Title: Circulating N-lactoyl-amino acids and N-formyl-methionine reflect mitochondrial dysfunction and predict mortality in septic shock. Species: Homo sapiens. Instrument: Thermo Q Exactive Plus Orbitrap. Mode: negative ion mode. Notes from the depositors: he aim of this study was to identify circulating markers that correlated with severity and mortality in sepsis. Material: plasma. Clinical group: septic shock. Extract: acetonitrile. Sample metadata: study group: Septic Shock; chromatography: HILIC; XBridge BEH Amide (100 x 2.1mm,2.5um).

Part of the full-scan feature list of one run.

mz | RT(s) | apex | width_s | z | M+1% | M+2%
293.176 | 848 | 4.0e5 | 11 | 1 | 19 | -
248.974 | 848 | 1.4e5 | 22 | - | - | -
233.924 | 848 | 1.0e5 | 153 | - | - | -
467.141 | 848 | 5.7e4 | 9 | 1 | 25 | -
232.979 | 849 | 5.9e5 | 203 | - | - | -
304.928 | 849 | 1.1e5 | 77 | - | - | -
199.007 | 849 | 1.0e5 | 431 | - | - | -
87.020 | 850 | 1.0e5 | 476 | - | - | -
222.968 | 850 | 4.4e4 | 42 | - | - | -
265.148 | 853 | 1.1e5 | 5 | - | - | -
199.171 | 853 | 7.1e4 | 9 | - | - | -
311.169 | 854 | 1.4e5 | 7 | - | - | -
227.202 | 854 | 1.1e5 | 5 | - | - | -
244.961 | 854 | 1.1e5 | 120 | - | - | -
241.218 | 854 | 6.8e4 | 7 | - | - | -
228.005 | 854 | 4.5e4 | 96 | - | - | -
255.233 | 856 | 1.1e6 | 7 | 1 | 17 | -
325.185 | 856 | 1.4e5 | 7 | 1 | 20 | -
92.026 | 856 | 1.3e5 | 60 | - | - | -
220.971 | 856 | 1.0e5 | 80 | - | - | -
124.040 | 856 | 8.7e4 | 521 | - | - | -
116.026 | 856 | 6.7e4 | 12 | - | - | -
339.200 | 856 | 6.4e4 | 7 | - | - | -
281.249 | 856 | 5.9e4 | 7 | - | - | -
285.990 | 856 | 5.1e4 | 56 | - | - | -
269.249 | 856 | 4.5e4 | 7 | - | - | -
283.265 | 857 | 8.6e5 | 8 | 1 | 17 | -
91.030 | 857 | 3.6e5 | 26 | - | - | -
118.041 | 857 | 1.3e5 | 21 | - | - | -
130.041 | 857 | 1.0e5 | 11 | - | - | -
352.213 | 857 | 9.2e4 | 8 | 1 | 22 | -
120.057 | 857 | 7.7e4 | 18 | - | - | -
144.057 | 857 | 6.9e4 | 12 | - | - | -
132.057 | 857 | 6.2e4 | 13 | - | - | -
157.052 | 857 | 4.5e4 | 12 | - | - | -
235.122 | 857 | 4.4e4 | 8 | - | - | -
166.984 | 858 | 8.7e5 | 114 | - | - | -
227.005 | 858 | 4.5e5 | 149 | - | - | -
142.041 | 858 | 7.1e4 | 12 | - | - | -
122.025 | 860 | 1.1e5 | 149 | - | - | -
143.071 | 860 | 5.5e4 | 519 | - | - | -
128.045 | 860 | 4.3e4 | 387 | - | - | -
134.047 | 861 | 7.9e4 | 62 | - | - | -
167.021 | 861 | 4.7e4 | 41 | - | - | -
119.035 | 862 | 3.5e5 | 515 | - | - | -
167.983 | 862 | 9.1e4 | 87 | - | - | -
391.289 | 864 | 5.6e4 | 9 | - | - | -
173.958 | 866 | 5.7e5 | 186 | - | - | -
135.030 | 866 | 1.1e5 | 63 | - | - | -
232.925 | 867 | 6.3e5 | 174 | - | - | -
168.981 | 867 | 6.1e4 | 70 | - | - | -
226.951 | 867 | 4.3e4 | 66 | - | - | -
313.931 | 869 | 1.1e5 | 241 | - | - | -
336.964 | 869 | 4.6e4 | 52 | - | - | -
278.001 | 869 | 4.4e4 | 76 | - | - | -
329.031 | 870 | 6.4e4 | 60 | - | - | -
94.981 | 871 | 6.9e5 | 18 | - | - | -
328.985 | 871 | 4.4e4 | 35 | - | - | -
246.981 | 873 | 1.3e5 | 48 | - | - | -
118.918 | 874 | 1.3e5 | 29 | - | - | -
262.955 | 874 | 6.5e4 | 56 | - | - | -
119.017 | 875 | 3.4e5 | 25 | - | - | -
122.025 | 877 | 1.0e5 | 9 | - | - | -
204.971 | 877 | 9.8e4 | 67 | - | - | -
116.973 | 877 | 6.2e4 | 28 | - | - | -
116.926 | 878 | 6.1e4 | 9 | - | - | -
220.945 | 879 | 6.2e4 | 70 | - | - | -
101.061 | 883 | 8.4e5 | 95 | 1 | 6 | -
117.929 | 883 | 3.7e5 | 41 | 1 | 8 | -
114.934 | 883 | 1.7e5 | 43 | - | - | -
118.927 | 883 | 9.9e4 | 37 | - | - | -
236.953 | 885 | 1.5e5 | 42 | - | - | -
374.328 | 885 | 7.6e4 | 9 | - | - | -
248.987 | 885 | 6.7e4 | 56 | - | - | -
288.909 | 886 | 1.0e5 | 120 | - | - | -
174.962 | 886 | 8.6e4 | 157 | - | - | -
313.053 | 886 | 8.2e4 | 37 | - | - | -
91.030 | 888 | 2.7e5 | 17 | - | - | -
154.948 | 890 | 8.2e5 | 157 | - | - | -
314.929 | 890 | 5.8e4 | 77 | - | - | -
286.912 | 891 | 2.3e5 | 120 | - | - | -
155.947 | 891 | 8.4e4 | 102 | - | - | -
156.944 | 891 | 6.0e4 | 89 | - | - | -
198.991 | 891 | 4.7e4 | 66 | - | - | -
315.042 | 892 | 1.1e6 | 30 | 1 | 10 | 2
196.994 | 892 | 7.0e5 | 66 | - | - | -
310.902 | 892 | 2.7e5 | 97 | - | - | -
209.934 | 892 | 1.3e5 | 41 | 1 | 12 | 38
250.982 | 892 | 1.1e5 | 75 | - | - | -
418.902 | 892 | 1.0e5 | 35 | 1 | 25 | -
311.902 | 892 | 5.5e4 | 83 | - | - | -
252.924 | 892 | 4.6e4 | 14 | - | - | -
73.030 | 894 | 5.4e5 | 50 | - | - | -
210.932 | 894 | 4.9e5 | 39 | - | - | -
254.961 | 894 | 2.2e5 | 60 | - | - | -
292.892 | 894 | 2.0e5 | 83 | - | - | -
256.962 | 894 | 9.4e4 | 59 | - | - | -
474.843 | 894 | 4.9e4 | 17 | 1 | 34 | -
336.899 | 895 | 4.0e5 | 30 | 1 | 22 | 13
335.902 | 895 | 1.1e5 | 30 | - | - | -
221.031 | 895 | 8.0e4 | 55 | - | - | -
396.865 | 895 | 6.1e4 | 22 | 1 | 27 | -
360.935 | 895 | 4.8e4 | 35 | - | - | -
300.968 | 896 | 1.4e5 | 43 | - | - | -
197.093 | 896 | 7.3e4 | 51 | - | - | -
348.935 | 896 | 6.6e4 | 22 | 1 | 33 | -
171.067 | 896 | 4.5e4 | 79 | - | - | -
197.994 | 898 | 7.5e4 | 67 | - | - | -
116.972 | 898 | 7.5e4 | 8 | - | - | -
144.067 | 898 | 5.2e4 | 84 | - | - | -
252.979 | 898 | 4.4e4 | 79 | - | - | -
122.025 | 899 | 1.2e5 | 46 | - | - | -
340.924 | 904 | 1.6e5 | 51 | 1 | 19 | 10
257.925 | 904 | 1.1e5 | 42 | - | - | -
176.984 | 904 | 9.3e4 | 53 | - | - | -
258.921 | 905 | 4.3e5 | 45 | - | - | -
276.932 | 905 | 2.0e5 | 42 | - | - | -
198.954 | 905 | 1.1e5 | 41 | - | - | -
116.973 | 905 | 8.7e4 | 28 | - | - | -
102.038 | 905 | 7.3e4 | 75 | - | - | -
259.921 | 905 | 7.0e4 | 43 | - | - | -
275.936 | 905 | 4.6e4 | 43 | - | - | -
235.954 | 907 | 1.8e5 | 113 | - | - | -
164.978 | 908 | 4.4e4 | 53 | - | - | -
260.918 | 908 | 4.4e4 | 42 | - | - | -
194.940 | 909 | 5.1e4 | 42 | - | - | -
91.030 | 911 | 3.5e5 | 22 | - | - | -
339.928 | 912 | 5.3e4 | 42 | - | - | -
182.989 | 915 | 8.4e4 | 54 | - | - | -
95.981 | 916 | 1.2e5 | 38 | - | - | -
222.991 | 916 | 8.5e4 | 39 | - | - | -
135.971 | 916 | 7.6e4 | 37 | - | - | -
239.060 | 917 | 8.0e4 | 36 | - | - | -
231.016 | 917 | 6.6e4 | 32 | - | - | -
313.079 | 917 | 4.7e4 | 30 | - | - | -
87.045 | 919 | 1.4e5 | 78 | - | - | -
96.978 | 919 | 8.0e4 | 32 | - | - | -
114.936 | 919 | 7.5e4 | 39 | - | - | -
171.139 | 920 | 5.5e4 | 57 | - | - | -
330.919 | 920 | 4.6e4 | 22 | - | - | -
230.013 | 921 | 7.5e5 | 32 | - | - | -
212.075 | 921 | 2.2e5 | 74 | - | - | -
311.169 | 921 | 1.0e5 | 19 | 1 | 18 | -
298.914 | 921 | 5.3e4 | 22 | - | - | -
139.976 | 921 | 4.9e4 | 29 | - | - | -
91.030 | 923 | 4.5e5 | 13 | - | - | -
255.233 | 923 | 4.3e5 | 21 | 1 | 19 | -
100.986 | 923 | 2.5e5 | 67 | - | - | -
112.986 | 923 | 1.6e5 | 34 | - | - | -
143.108 | 923 | 1.4e5 | 26 | 1 | 11 | -
134.973 | 923 | 9.0e4 | 26 | - | - | -
215.033 | 923 | 7.0e4 | 16 | - | - | -
129.092 | 923 | 6.1e4 | 87 | - | - | -
101.981 | 923 | 5.2e4 | 21 | - | - | -
120.017 | 923 | 4.5e4 | 43 | - | - | -
83.025 | 924 | 1.1e6 | 49 | - | - | -
119.017 | 924 | 8.3e5 | 46 | - | - | -
93.010 | 924 | 3.0e5 | 33 | 1 | 4 | 6
283.265 | 924 | 2.7e5 | 19 | 1 | 21 | -
84.009 | 924 | 1.4e5 | 15 | - | - | -
325.185 | 924 | 9.1e4 | 19 | 1 | 21 | -
116.960 | 924 | 7.3e4 | 26 | - | - | -
122.968 | 924 | 6.0e4 | 20 | - | - | -
339.200 | 924 | 5.6e4 | 19 | - | - | -
76.970 | 925 | 3.3e5 | 43 | - | - | -
126.017 | 925 | 1.3e5 | 70 | - | - | -
159.010 | 925 | 9.9e4 | 22 | - | - | -
191.108 | 925 | 9.9e4 | 19 | - | - | -
281.249 | 925 | 8.7e4 | 24 | 1 | 20 | -
98.949 | 925 | 5.9e4 | 36 | - | - | -
146.966 | 925 | 5.4e4 | 13 | - | - | -
74.962 | 925 | 4.3e4 | 21 | - | - | -
